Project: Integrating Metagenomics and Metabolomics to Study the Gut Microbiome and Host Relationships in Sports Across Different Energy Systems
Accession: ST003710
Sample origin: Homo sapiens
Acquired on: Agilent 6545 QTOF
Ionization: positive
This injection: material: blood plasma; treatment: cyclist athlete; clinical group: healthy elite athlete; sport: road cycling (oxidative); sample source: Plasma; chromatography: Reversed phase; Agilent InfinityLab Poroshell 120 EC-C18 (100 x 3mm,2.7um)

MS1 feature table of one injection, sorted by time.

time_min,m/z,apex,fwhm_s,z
10.23,552.262,1.2e3,5,-
10.23,538.274,1.2e3,5,-
10.25,317.358,8.1e3,5,-
10.25,106.086,6.2e3,4,-
10.25,429.300,3.0e3,4,-
10.25,135.117,2.0e3,8,-
10.25,1086.943,1.3e3,8,-
10.26,272.295,4.2e3,4,-
10.28,89.940,2.9e3,15,-
10.28,109.102,2.2e3,4,-
10.28,209.154,1.4e3,4,-
10.31,357.279,2.5e3,4,-
10.31,311.258,1.7e3,4,-
10.33,512.336,4.1e3,7,-
10.33,282.279,3.1e3,4,-
10.33,476.277,3.1e3,4,-
10.33,355.069,1.4e3,4,-
10.35,480.309,1.7e3,5,-
10.38,593.241,1.3e3,4,-
10.40,500.278,7.5e3,4,1
10.40,382.273,3.1e3,5,-
10.40,516.307,2.9e3,4,-
10.40,540.307,2.2e3,4,-
10.40,384.311,1.3e3,6,-
10.41,297.185,2.0e3,6,-
10.43,374.327,3.2e3,5,-
10.43,242.285,1.5e3,10,-
10.43,315.196,1.4e3,4,-
10.45,564.306,5.7e3,5,1
10.45,104.107,5.4e3,5,-
10.45,416.337,2.9e3,5,-
10.45,641.242,1.6e3,5,-
10.45,420.311,1.2e3,4,-
10.46,77.039,4.0e3,7,-
10.46,298.311,2.8e3,5,-
10.46,476.277,2.2e3,6,-
10.46,584.292,1.8e3,6,-
10.46,596.244,1.4e3,5,-
10.46,106.086,1.3e3,5,-
10.48,105.045,1.7e3,9,-
10.48,102.947,1.4e3,19,-
10.50,923.069,1.7e3,14,-
10.51,255.138,3.1e3,4,-
10.51,300.291,2.5e3,4,-
10.51,482.327,1.8e3,4,-
10.51,314.306,1.7e3,9,-
10.51,506.325,1.4e3,5,-
10.53,360.349,4.3e3,6,-
10.53,229.086,3.3e3,4,-
10.53,509.337,3.1e3,4,-
10.53,272.296,3.1e3,5,-
10.53,490.353,2.3e3,4,-
10.53,540.307,2.0e3,4,-
10.53,617.240,1.2e3,6,-
10.55,357.279,4.7e3,4,-
10.55,151.039,3.7e3,4,-
10.55,80.940,1.3e3,21,-
10.55,207.175,1.2e3,7,-
10.56,256.301,6.7e3,6,1
10.56,306.121,2.0e3,4,-
10.56,311.259,1.2e3,7,-
10.56,327.101,1.2e3,4,-
10.58,452.278,7.8e3,4,-
10.58,305.117,5.7e3,5,-
10.59,344.280,2.1e3,5,-
10.59,566.322,1.4e3,5,-
10.61,422.327,6.5e3,4,1
10.63,536.294,6.5e3,5,1
10.63,632.276,5.0e3,5,1
10.63,446.327,2.7e3,4,-
10.63,641.171,2.4e3,4,-
10.63,466.353,1.8e3,4,-
10.63,839.323,1.5e3,4,-
10.63,222.112,1.4e3,16,-
10.64,585.270,7.0e3,5,1
10.64,299.139,6.7e3,5,-
10.64,593.242,6.7e3,4,1
10.64,532.281,6.1e3,4,-
10.64,584.263,4.4e3,5,-
10.64,583.214,4.1e3,5,1
10.64,651.201,3.9e3,4,-
10.64,661.229,3.7e3,4,1
10.64,604.282,3.0e3,4,-
10.64,476.314,2.8e3,4,1
10.64,583.255,1.7e3,4,-
10.64,457.233,1.6e3,4,-
10.64,548.245,1.6e3,4,-
10.64,616.232,1.5e3,4,-
10.64,606.277,1.4e3,6,-
10.64,562.300,1.4e3,4,-
10.64,577.247,1.3e3,4,-
10.64,643.167,1.3e3,4,-
10.66,504.306,1.7e3,4,-
10.66,361.274,1.3e3,5,-
10.68,225.043,5.1e3,4,-
10.68,297.084,2.7e3,4,-
10.68,207.033,2.7e3,4,-
10.68,282.051,2.6e3,4,-
10.68,225.061,1.7e3,4,-
10.69,71.929,5.4e3,101,-
10.71,282.280,3.5e3,4,-
10.71,299.307,2.9e3,5,-
10.71,158.154,1.3e3,9,-
10.73,544.341,4.1e3,5,-
10.73,105.034,2.5e3,6,-
10.73,95.086,1.2e3,32,-
10.74,107.049,2.9e3,21,-
10.76,314.305,5.5e3,4,-
10.76,412.321,3.1e3,6,1
10.78,128.951,1.6e3,17,-
10.81,418.308,2.9e3,4,-
10.81,442.354,2.1e3,6,-
10.81,419.311,1.6e3,4,-
10.83,500.276,2.0e3,3,-
10.83,228.269,1.6e3,6,-
10.84,100.957,2.4e3,51,-
10.84,386.327,1.9e3,10,-
10.86,295.227,6.2e3,6,1
10.86,579.294,4.8e3,4,1
10.86,224.129,3.8e3,98,-
10.86,269.118,3.6e3,4,-
10.86,277.217,2.4e3,5,-
10.88,242.284,1.4e3,6,-
10.88,114.091,1.3e3,15,-
10.89,526.293,8.0e3,4,1
10.89,483.249,4.7e3,4,-
10.89,385.274,4.4e3,4,-
10.89,574.260,3.4e3,4,1
10.89,81.938,3.2e3,7,-
10.89,200.201,3.1e3,4,-
10.89,546.799,3.0e3,4,-
10.89,630.298,2.7e3,4,-
10.89,258.110,2.6e3,6,-
10.89,642.247,2.5e3,4,-
10.89,588.315,2.2e3,5,-
10.89,622.266,2.1e3,4,-
10.91,502.330,8.2e3,4,1
10.91,1092.585,6.8e3,4,-
10.91,98.984,6.7e3,7,-
10.91,609.229,4.8e3,5,1
10.91,547.299,3.3e3,4,-
10.91,658.291,3.0e3,5,1
10.91,865.344,2.8e3,4,-
10.91,240.101,2.6e3,4,-
10.91,166.063,2.5e3,5,-
10.91,687.246,2.5e3,5,1
10.91,829.318,2.4e3,4,-
10.91,640.285,2.4e3,5,-
10.91,677.216,2.1e3,5,1
10.91,585.253,1.6e3,7,-
10.91,807.337,1.5e3,4,-
10.91,625.246,1.3e3,5,-
10.91,612.233,1.2e3,4,-
10.91,615.262,1.2e3,6,-
10.92,603.294,7.5e3,5,1
10.92,582.251,1.2e3,5,-
10.92,526.329,1.2e3,8,-
10.94,582.296,3.8e3,6,1
10.94,590.323,3.1e3,4,-
10.94,524.293,2.8e3,4,-
10.94,581.243,2.0e3,4,-
10.94,644.260,1.6e3,6,-
10.94,598.261,1.6e3,5,-
10.94,571.214,1.4e3,4,-
10.94,592.279,1.4e3,4,-
10.96,586.309,2.7e3,4,-
10.96,633.230,2.1e3,7,-
10.99,135.044,4.2e3,84,1
10.99,279.279,2.2e3,4,-
10.99,72.946,1.3e3,22,-
11.01,295.227,3.0e3,7,-
11.01,235.206,2.4e3,36,-
11.01,415.320,1.4e3,9,-
11.02,397.311,2.0e3,4,-
11.02,132.101,1.2e3,5,-
11.04,293.175,4.5e3,4,-
11.04,219.174,1.8e3,4,-
11.04,121.072,1.5e3,33,-
11.06,306.280,2.7e3,4,-
11.06,448.342,2.6e3,3,-
11.06,781.555,1.8e3,5,-
11.07,508.341,7.9e3,5,1
11.07,385.274,6.9e3,4,-
11.07,460.282,5.2e3,4,-
11.07,577.211,3.3e3,4,-
11.07,1003.579,3.1e3,5,1
11.07,516.246,2.7e3,4,-
11.07,109.101,1.7e3,9,-
11.07,805.555,1.6e3,6,-
11.07,216.064,1.3e3,4,-
11.07,522.258,1.3e3,5,-
11.07,339.345,1.2e3,10,-
11.11,590.320,7.0e3,4,-
11.11,1045.624,2.5e3,5,-
11.11,557.789,2.4e3,6,-
11.11,642.248,2.4e3,9,-
11.11,484.282,2.3e3,4,-
11.12,574.259,6.5e3,6,1
11.12,483.248,4.7e3,7,-
11.12,1083.639,4.0e3,5,1
